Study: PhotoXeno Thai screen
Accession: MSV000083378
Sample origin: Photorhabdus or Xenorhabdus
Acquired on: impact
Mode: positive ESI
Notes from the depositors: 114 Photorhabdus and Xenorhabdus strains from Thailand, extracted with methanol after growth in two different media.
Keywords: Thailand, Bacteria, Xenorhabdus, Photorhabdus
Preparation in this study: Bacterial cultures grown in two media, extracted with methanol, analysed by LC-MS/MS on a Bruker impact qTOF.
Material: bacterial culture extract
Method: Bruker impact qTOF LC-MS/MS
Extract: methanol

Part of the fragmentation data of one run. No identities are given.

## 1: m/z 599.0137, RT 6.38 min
mzs = np.array([133.085,177.112,221.139,599.020,175.097,131.070,265.165,415.254,239.149,113.059,102.066,459.283,134.089,155.099,371.229,327.201,283.176,178.115,155.070,199.126,195.124,157.086])
intensities = np.array([100.0,47.5,13.8,10.1,9.2,6.9,6.6,6.0,5.6,5.4,5.4,5.2,4.9,4.9,4.6,4.5,4.3,4.2,3.9,3.8,3.4,3.4])

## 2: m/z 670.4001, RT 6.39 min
mzs = np.array([133.086,177.112,155.098,221.138,310.156,124.080,265.163,199.125,243.152,134.087,131.070,383.131,605.994,102.066,132.066,621.005,175.096,620.670,621.343,178.117,349.154,309.130])
intensities = np.array([100.0,91.2,33.8,29.8,25.8,23.6,23.5,23.3,22.1,20.3,16.6,16.5,16.1,15.8,15.5,14.4,13.7,12.9,12.7,11.9,11.0,10.9])

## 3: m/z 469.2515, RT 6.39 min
mzs = np.array([133.085,144.076,177.112,166.090,188.103,155.099,124.080,102.066,210.116,199.125,221.139,469.257,146.092,232.130,254.143,243.150,168.107,134.089,301.843,287.166,190.119,178.114])
intensities = np.array([100.0,54.2,53.8,43.9,35.7,34.7,30.5,30.3,23.9,22.6,21.8,20.7,18.4,13.2,12.2,11.8,8.7,7.8,7.6,7.2,7.0,6.9])

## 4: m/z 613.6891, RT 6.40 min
mzs = np.array([133.085,177.112,221.139,613.689,131.069,113.059,199.125,175.096,415.252,503.306,327.201,155.099,134.089,309.192,155.069,371.227,166.090,124.079,283.173,178.117,219.122,265.165])
intensities = np.array([100.0,38.6,12.0,7.8,7.6,6.2,5.9,5.4,5.3,4.9,4.5,4.5,4.1,4.1,3.9,3.8,3.8,3.6,3.6,3.4,3.3,3.3])

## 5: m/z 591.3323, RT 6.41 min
mzs = np.array([133.085,177.113,131.071,481.262,155.098,569.310,589.317,265.163,254.138,399.094,221.137,496.941,481.931,231.056,166.091,588.304,144.076,111.043,309.188,349.152,161.117,140.073])
intensities = np.array([100.0,40.6,12.8,12.5,12.2,12.0,11.1,9.9,8.7,8.6,8.4,8.3,8.2,7.9,7.7,7.4,7.3,6.5,6.5,6.3,6.2,6.0])

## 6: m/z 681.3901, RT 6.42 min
mzs = np.array([679.706,679.370,133.085,383.132,266.116,177.113,327.169,160.075,221.137,359.195,662.371,678.345,677.361,155.068,677.385,325.154,621.009,662.865,95.047,437.235,171.065,657.353])
intensities = np.array([100.0,95.7,60.8,57.0,39.6,37.0,28.3,22.9,22.3,16.9,16.9,16.9,16.1,15.8,15.4,15.0,15.0,14.8,13.9,13.5,12.9,12.0])

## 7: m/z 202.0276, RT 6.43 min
mzs = np.array([134.017,130.065,115.053,103.053,202.030,136.013,116.975,131.047,128.051,133.010,172.078,154.070,124.038,105.035,127.051,147.025,104.048,144.084,135.021,99.085,136.076,170.100])
intensities = np.array([100.0,62.2,52.1,47.4,40.4,29.1,26.5,25.9,22.4,21.8,20.9,19.2,17.7,17.2,16.9,15.7,15.1,14.8,14.0,12.8,12.5,12.2])

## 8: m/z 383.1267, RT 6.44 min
mzs = np.array([383.131,105.032,281.100,235.076,211.058,234.091,297.095,195.062,144.044,236.079,236.106,130.085,299.109,179.086,145.075,282.104,118.064,363.098,156.043,106.036,104.048,363.169])
intensities = np.array([100.0,62.0,57.5,53.4,48.1,43.4,39.7,31.6,19.8,12.2,9.8,9.5,9.0,8.6,8.1,7.3,7.1,7.1,6.8,6.6,6.2,6.2])

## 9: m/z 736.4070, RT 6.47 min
mzs = np.array([363.170,133.085,736.412,177.112,381.180,221.139,155.099,235.075,124.079,381.109,102.066,199.125,364.174,265.163,733.937,117.090,383.131,146.093,144.077,166.090,243.151,134.088])
intensities = np.array([100.0,91.2,82.4,44.3,34.1,20.7,20.3,18.6,18.0,16.3,15.4,14.8,11.1,10.9,10.4,9.4,9.4,8.9,8.8,8.5,7.9,6.8])

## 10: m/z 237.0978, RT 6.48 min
mzs = np.array([132.043,105.033,129.044,220.076,159.054,130.028,191.073,104.049,120.044,130.042,221.078,120.080,146.059,130.064,165.070,158.979,106.037,121.047,235.122,178.065,117.069,103.053])
intensities = np.array([100.0,97.5,85.9,83.3,50.4,42.8,20.9,18.4,18.2,17.7,17.4,17.2,16.2,15.6,12.1,11.6,11.3,10.4,9.6,9.1,8.8,8.6])

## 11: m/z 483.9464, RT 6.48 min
mzs = np.array([133.085,177.113,221.138,155.098,281.099,199.125,166.090,146.092,188.103,102.067,144.076,168.106,124.080,265.163,122.080,210.119,483.940,212.132,117.091,482.253,131.070,481.259])
intensities = np.array([100.0,58.8,34.5,30.4,27.8,27.7,26.4,25.7,20.0,19.8,19.1,18.2,16.6,13.2,11.6,11.3,10.9,10.4,10.3,10.1,9.0,8.1])

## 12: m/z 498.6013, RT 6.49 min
mzs = np.array([133.085,177.112,166.090,188.103,144.076,221.139,124.080,210.116,102.067,155.098,281.099,232.129,199.125,146.093,254.143,276.155,168.107,243.151,495.189,265.164,131.070,122.064])
intensities = np.array([100.0,71.8,46.3,44.0,42.4,34.6,27.5,25.8,22.1,21.3,20.7,20.4,17.9,15.5,13.8,12.6,11.1,10.7,8.6,8.4,6.4,6.0])

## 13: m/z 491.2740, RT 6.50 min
mzs = np.array([133.085,177.112,155.098,102.066,124.080,221.138,199.125,146.093,243.152,168.107,265.165,134.089,309.191,190.120,281.100,117.090,131.070,212.133,111.071,175.097,178.116,279.839])
intensities = np.array([100.0,69.3,44.0,40.6,32.7,31.8,25.9,21.9,16.0,12.7,10.2,4.6,4.2,4.1,3.9,3.7,3.6,3.1,3.1,3.0,3.0,2.6])

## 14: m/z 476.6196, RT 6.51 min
mzs = np.array([133.086,124.080,177.113,155.100,216.103,102.066,199.124,146.094,221.139,265.163,256.129,220.044,214.180,243.152,197.124,120.081,475.106,400.210,338.113,376.972,110.094,286.125])
intensities = np.array([100.0,76.6,46.5,41.1,35.3,32.2,31.6,17.6,16.6,16.6,13.5,13.1,12.9,12.7,12.2,12.0,11.2,11.0,10.3,10.3,10.1,10.1])

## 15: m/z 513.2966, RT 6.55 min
mzs = np.array([133.085,166.090,177.112,144.076,232.130,221.138,155.099,146.093,102.066,188.104,199.125,210.116,124.080,254.142,243.151,265.165,168.107,190.120,276.155,287.169,301.844,281.101])
intensities = np.array([100.0,52.0,51.3,39.8,32.4,32.4,32.2,30.1,28.7,27.3,22.8,19.8,18.6,15.8,13.6,12.0,10.5,8.5,7.6,7.2,6.0,5.8])

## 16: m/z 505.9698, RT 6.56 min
mzs = np.array([133.085,177.112,124.080,155.098,102.066,199.125,221.138,146.093,243.152,265.164,168.107,111.072,134.088,175.097,131.070,281.101,190.120,287.174,117.090,178.116,216.083,309.192])
intensities = np.array([100.0,65.3,41.3,37.2,35.1,34.4,33.3,22.0,19.8,12.9,8.5,6.1,4.7,4.6,4.5,4.2,4.2,4.0,3.9,3.7,3.7,3.3])

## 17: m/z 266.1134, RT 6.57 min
mzs = np.array([120.080,264.150,103.053,121.083,104.049,170.097,191.087,224.144,222.103,115.054,236.115,150.092,192.090,207.184,223.111,134.060])
intensities = np.array([100.0,33.5,17.4,9.3,6.3,4.3,3.8,3.2,3.1,3.0,2.8,2.4,2.3,2.3,2.1,2.0])

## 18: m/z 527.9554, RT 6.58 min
mzs = np.array([133.085,177.112,166.090,144.077,188.103,124.080,155.099,221.139,232.130,210.117,146.093,102.066,199.125,527.962,265.165,281.100,254.143,243.150,117.090,168.107,287.169,131.070])
intensities = np.array([100.0,57.8,45.3,42.2,36.6,30.2,27.8,24.8,23.9,23.4,22.4,19.3,18.9,13.4,11.4,10.1,9.9,8.0,7.2,6.7,6.6,5.2])

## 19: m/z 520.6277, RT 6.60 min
mzs = np.array([133.085,177.112,155.098,221.138,199.125,124.080,102.066,243.152,265.164,146.093,168.106,190.119,309.191,111.072,134.089,178.115,272.126,123.059,175.096,131.070,235.813,144.078])
intensities = np.array([100.0,73.4,39.5,36.4,35.8,29.5,25.2,19.6,18.0,14.5,14.2,6.2,5.7,5.6,5.4,5.2,4.7,4.3,3.6,3.4,3.3,3.2])

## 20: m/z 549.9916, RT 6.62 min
mzs = np.array([133.085,177.112,155.099,221.138,102.066,199.125,124.080,146.093,243.151,265.164,168.107,166.089,117.090,144.076,188.103,309.191,190.120,131.069,134.088,210.116,178.115,287.178])
intensities = np.array([100.0,66.1,40.1,34.9,33.9,31.9,29.5,22.8,18.4,13.5,9.4,8.0,6.8,6.3,6.1,5.6,5.4,5.3,5.3,5.3,4.7,4.7])

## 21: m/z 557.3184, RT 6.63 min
mzs = np.array([133.085,177.112,166.090,144.076,188.103,221.138,124.080,210.116,232.129,155.098,102.067,199.125,146.093,254.142,243.150,276.155,265.164,168.106,555.653,281.099,131.069,287.170])
intensities = np.array([100.0,53.7,45.3,39.8,33.9,29.4,29.0,28.4,25.6,25.4,20.9,18.0,15.7,13.9,11.9,10.7,10.4,7.6,7.0,6.1,5.5,5.4])

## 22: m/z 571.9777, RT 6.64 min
mzs = np.array([571.983,133.085,177.112,166.090,188.103,144.076,570.328,210.116,221.139,254.143,232.129,102.066,124.080,155.098,199.126,569.978,276.156,146.093,265.165,564.992,117.090,243.152])
intensities = np.array([100.0,43.3,26.7,21.0,20.4,18.5,13.6,12.7,10.9,8.5,8.4,8.1,8.0,7.8,7.3,6.9,5.9,5.8,4.5,3.9,3.8,3.8])

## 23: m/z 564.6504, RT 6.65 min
mzs = np.array([133.085,177.112,155.098,124.080,221.138,102.066,199.125,146.093,243.152,265.165,166.090,144.076,188.103,232.129,168.107,210.117,131.069,309.190,190.120,564.657,175.096,281.100])
intensities = np.array([100.0,62.0,39.2,35.4,33.7,29.8,26.4,23.1,18.6,14.0,13.5,11.0,10.7,8.9,8.7,6.9,6.0,5.6,5.3,5.2,4.3,4.3])

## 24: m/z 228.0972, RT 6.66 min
mzs = np.array([172.112,115.054,214.035,129.069,170.058,133.007,125.069,202.080,105.032,166.065,203.083,142.071,212.070,154.066,122.084,141.047,168.047,170.094,200.107,199.087,156.082,182.053])
intensities = np.array([100.0,79.3,69.7,68.6,48.7,39.1,38.7,33.3,33.0,32.6,29.9,29.5,28.7,28.3,26.8,26.4,24.9,24.5,24.5,23.8,23.0,23.0])

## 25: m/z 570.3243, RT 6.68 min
mzs = np.array([133.085,177.112,166.090,188.103,124.080,144.076,221.138,155.098,210.117,102.066,232.129,146.093,199.125,254.142,243.151,265.164,168.108,281.100,134.088,287.169,276.156,131.070])
intensities = np.array([100.0,66.6,42.6,34.1,33.3,32.0,26.3,25.5,25.2,25.0,23.6,19.8,16.9,15.5,15.4,14.4,10.5,10.5,8.4,8.0,7.5,6.9])

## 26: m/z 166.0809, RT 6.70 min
mzs = np.array([115.053,117.069,103.053,118.074,120.078,155.059,116.058,123.004,121.077,138.962,104.057,128.061,142.065,123.053,147.926,107.978,124.999,106.992,145.063,146.066,153.960,148.025])
intensities = np.array([100.0,97.9,35.4,18.0,10.0,9.0,8.6,8.3,6.9,6.2,6.1,6.1,6.1,5.3,5.3,5.2,4.7,4.6,4.6,4.6,4.4,4.3])

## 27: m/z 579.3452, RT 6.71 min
mzs = np.array([133.085,177.112,221.139,155.098,199.125,124.080,102.066,243.151,265.164,146.093,168.107,309.190,131.069,287.177,166.090,117.090,175.096,111.071,144.076,353.217,178.116,188.103])
intensities = np.array([100.0,71.8,40.4,38.7,31.4,29.3,26.3,21.4,19.4,18.3,10.9,7.2,6.0,5.0,5.0,5.0,4.5,4.5,4.4,4.2,3.7,3.6])

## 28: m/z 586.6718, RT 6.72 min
mzs = np.array([133.085,177.112,166.090,144.077,221.138,188.103,210.116,124.080,199.125,232.130,243.150,102.067,155.099,146.094,254.142,265.165,276.157,168.107,287.171,309.191,331.194,301.843])
intensities = np.array([100.0,67.8,49.3,40.5,40.0,37.0,27.0,26.5,24.3,23.1,23.0,22.6,20.2,17.8,16.5,11.1,11.1,9.0,8.4,6.8,6.7,6.6])

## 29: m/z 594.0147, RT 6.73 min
mzs = np.array([133.085,177.112,221.138,155.098,199.125,102.066,124.080,146.093,265.165,243.152,168.107,166.090,144.076,188.103,190.120,309.190,287.177,117.090,134.088,131.070,175.096,210.117])
intensities = np.array([100.0,69.8,41.8,35.2,28.9,27.8,26.8,19.3,16.8,16.3,10.2,8.0,6.8,6.3,5.6,5.6,5.3,5.1,5.1,4.9,4.1,4.1])

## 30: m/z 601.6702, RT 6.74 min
mzs = np.array([133.085,177.112,166.090,144.076,601.671,188.103,221.138,155.098,210.116,102.066,124.080,232.130,146.093,199.125,254.142,243.151,265.165,276.156,600.016,168.106,117.090,287.169])
intensities = np.array([100.0,63.4,45.3,33.9,32.6,31.5,29.7,23.3,23.3,21.0,19.5,17.9,15.4,15.0,14.8,14.7,12.8,8.7,8.2,7.8,7.1,7.0])
